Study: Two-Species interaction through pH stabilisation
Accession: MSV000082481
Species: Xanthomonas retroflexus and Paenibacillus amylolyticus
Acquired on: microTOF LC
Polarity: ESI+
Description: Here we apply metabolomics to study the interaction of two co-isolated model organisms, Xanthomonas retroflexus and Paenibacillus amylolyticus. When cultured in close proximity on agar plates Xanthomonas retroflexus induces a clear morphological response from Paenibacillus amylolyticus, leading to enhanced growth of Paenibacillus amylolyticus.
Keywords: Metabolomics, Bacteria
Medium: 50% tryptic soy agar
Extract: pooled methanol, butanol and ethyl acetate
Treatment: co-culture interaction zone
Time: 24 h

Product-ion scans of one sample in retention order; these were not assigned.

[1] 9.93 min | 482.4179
482.419 27; 479.273 7; 438.423 5; 437.420 36; 436.415 100; 230.142 9; 212.130 7; 184.138 22; 166.126 6; 138.131 17; 128.075 7

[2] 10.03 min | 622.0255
622.028 100; 558.012 5; 540.007 12; 477.989 5; 475.987 5; 455.992 4; 415.973 3; 413.973 5; 393.972 4; 289.939 3

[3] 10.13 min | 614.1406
476.001 14; 475.001 23; 418.993 29; 417.035 13; 416.033 19; 415.036 42; 402.981 11; 400.984 34; 361.028 11; 360.029 29; 359.027 83; 357.059 23; 356.071 25; 355.068 62; 344.974 28; 343.010 11; 342.020 10; 341.017 41; 326.967 16; 301.059 10; 300.063 22; 299.060 78; 287.009 10; 286.010 11; 285.010 45; 282.051 11; 281.052 36; 268.988 10; 267.001 23; 226.045 19; 225.046 82; 224.066 16; 223.066 100; 207.035 17; 167.060 13; 149.048 13

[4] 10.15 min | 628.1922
373.085 4; 371.102 7; 360.028 7; 359.028 25; 357.068 19; 356.070 31; 355.070 100; 341.018 11; 301.060 7; 300.064 12; 299.062 53; 297.082 4; 287.009 6; 286.010 10; 285.010 45; 282.053 6; 281.052 27; 268.002 6; 267.000 25; 226.045 6; 225.046 41; 224.065 7; 223.065 51; 207.034 11; 149.047 5

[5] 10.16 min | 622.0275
622.027 100; 558.009 6; 541.011 3; 540.003 19; 477.987 8; 476.000 3; 455.985 5; 415.971 4; 413.976 4; 393.971 5; 355.069 10; 331.956 6; 299.059 4; 274.933 4; 219.175 3

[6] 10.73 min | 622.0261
622.029 100; 558.019 5; 540.005 15; 477.992 5; 475.996 5; 455.989 3; 415.973 3; 413.982 3; 393.972 4; 351.956 3; 331.954 4; 289.943 3

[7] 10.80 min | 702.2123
430.090 5; 429.086 11; 373.086 6; 371.103 9; 361.027 8; 360.031 11; 359.029 37; 357.068 16; 356.071 33; 355.070 100; 342.017 5; 341.019 17; 301.061 6; 300.065 10; 299.062 41; 297.083 6; 286.012 6; 285.012 29; 282.054 5; 281.053 20; 268.003 4; 267.001 15; 225.046 19; 224.064 6; 223.066 36; 207.033 7; 167.060 4; 149.046 4

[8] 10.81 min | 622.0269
622.029 100; 558.017 7; 541.010 3; 540.008 17; 477.985 9; 475.996 7; 455.991 6; 415.977 4; 413.974 4; 393.972 4; 331.956 4; 290.931 3; 289.952 4

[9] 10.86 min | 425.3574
423.326 100; 408.296 5; 407.299 11

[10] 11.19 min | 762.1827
563.070 9; 534.970 10; 491.055 13; 490.054 25; 489.055 49; 477.003 14; 476.004 30; 475.000 60; 420.993 18; 419.994 34; 418.994 100; 416.035 18; 415.037 55; 402.981 18; 401.987 30; 400.984 80; 371.104 11; 359.028 32; 357.066 17; 356.069 27; 355.070 85; 344.977 13; 341.017 10; 326.968 10; 300.063 17; 299.062 75; 285.009 29; 281.052 28; 267.002 14; 239.097 21; 225.046 27; 223.065 59; 221.087 17; 167.058 15; 149.047 17; 147.068 11

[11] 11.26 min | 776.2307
430.094 4; 429.089 13; 415.038 5; 373.090 5; 371.102 20; 361.026 6; 360.030 9; 359.026 33; 357.069 15; 356.070 30; 355.070 100; 342.017 5; 341.017 16; 301.062 6; 300.064 10; 299.062 37; 297.084 5; 286.011 5; 285.011 26; 282.053 5; 281.052 18; 267.001 9; 225.047 12; 224.067 4; 223.065 25; 149.048 4

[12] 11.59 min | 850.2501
431.085 4; 430.087 6; 429.087 16; 373.088 5; 372.101 4; 371.101 18; 361.025 5; 360.029 8; 359.029 30; 357.067 14; 356.070 25; 355.070 100; 341.017 12; 300.063 7; 299.062 27; 285.009 16; 281.052 16; 267.001 10; 225.045 9; 223.065 17

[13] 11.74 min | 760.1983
430.088 6; 429.087 12; 373.091 6; 371.104 10; 361.026 6; 360.031 6; 359.029 25; 357.070 17; 356.072 25; 355.071 100; 342.019 5; 341.020 14; 301.062 7; 300.064 24; 299.063 66; 297.084 8; 286.012 6; 285.011 28; 283.047 4; 282.054 6; 281.053 37; 268.001 4; 267.003 15; 226.045 6; 225.046 38; 224.065 10; 223.067 51; 207.035 11; 167.059 5; 149.048 5

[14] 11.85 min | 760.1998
429.086 9; 373.085 5; 372.102 4; 371.103 12; 359.029 9; 357.069 16; 356.071 26; 355.071 100; 341.020 5; 301.061 6; 300.065 11; 299.063 50; 297.084 6; 286.013 6; 285.011 25; 282.053 6; 281.053 25; 267.002 12; 226.047 5; 225.047 29; 224.066 7; 223.066 44; 207.034 7

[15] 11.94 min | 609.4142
609.416 100; 479.265 2; 441.227 3; 369.215 3

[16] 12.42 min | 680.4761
663.453 13; 609.397 5; 608.395 21; 607.393 46; 553.327 8; 552.330 26; 551.327 92; 497.271 5; 496.267 32; 495.264 100; 440.205 12; 439.203 38; 383.138 16

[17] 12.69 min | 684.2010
475.007 6; 431.085 9; 430.090 10; 429.086 33; 418.996 9; 400.984 7; 361.027 17; 360.028 30; 359.029 100; 357.071 8; 356.074 15; 355.070 50; 343.014 10; 342.021 14; 341.017 42; 300.064 9; 299.062 22; 295.109 6; 286.012 8; 285.008 22; 281.050 16; 267.000 13; 240.097 5; 239.097 46; 226.044 8; 225.044 41; 223.070 6; 221.085 24; 207.034 9; 167.057 7; 149.047 8; 147.069 10

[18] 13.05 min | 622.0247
622.029 100; 558.016 5; 540.007 17; 477.987 10; 476.000 4; 415.975 3; 393.971 5; 331.956 4

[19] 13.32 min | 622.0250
622.030 100; 558.021 5; 541.002 1; 540.006 15; 478.985 1; 477.989 5; 475.993 4; 457.983 1; 455.987 4; 416.961 1; 415.973 2; 414.968 1; 413.979 3; 396.948 1; 395.960 1; 393.971 4; 373.967 1; 351.961 2; 349.968 1; 333.949 1; 331.955 3; 311.948 1; 309.958 1; 291.939 1; 290.930 1; 289.946 2; 287.948 1; 274.935 1; 269.939 2; 267.945 1; 248.916 1; 247.935 1; 246.920 1; 245.939 2; 243.947 1; 125.993 1

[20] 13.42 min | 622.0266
622.030 100; 558.016 5; 541.007 2; 540.006 15; 477.990 8; 475.997 3; 457.977 1; 456.991 1; 455.989 3; 415.973 2; 413.974 3; 411.986 1; 395.969 1; 393.975 4; 353.956 2; 352.946 1; 351.963 2; 349.966 1; 331.959 3; 329.957 1; 311.957 2; 309.959 1; 292.930 1; 291.943 1; 290.933 1; 289.944 3; 288.935 1; 287.954 1; 285.951 1; 274.937 2; 269.939 2; 267.943 1; 245.941 1; 227.928 1; 206.975 1; 125.994 1

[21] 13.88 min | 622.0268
622.029 100; 558.015 5; 541.006 2; 540.004 14; 478.988 1; 477.986 5; 475.993 3; 457.981 1; 455.987 4; 416.964 1; 415.974 3; 414.965 1; 413.977 2; 411.976 1; 393.970 4; 373.965 1; 353.955 1; 352.950 1; 351.964 2; 349.967 1; 331.955 2; 329.961 1; 311.947 1; 309.958 1; 291.942 1; 290.931 1; 289.945 2; 287.949 1; 274.934 1; 269.940 1; 247.934 1; 245.941 1; 229.923 1; 227.931 1; 204.976 1; 125.994 1

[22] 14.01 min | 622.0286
622.028 100; 558.015 4; 541.007 2; 540.002 14; 478.976 1; 477.984 5; 475.992 4; 457.981 1; 455.985 3; 415.976 2; 413.973 2; 411.977 1; 393.968 4; 371.963 1; 353.957 1; 352.949 1; 351.961 2; 349.960 1; 333.949 1; 331.954 2; 329.959 1; 311.951 1; 309.951 1; 291.939 1; 290.928 1; 289.945 3; 288.932 1; 287.949 1; 274.932 1; 269.938 2; 267.943 1; 247.936 1; 246.922 1; 245.937 1; 227.929 1; 125.993 1
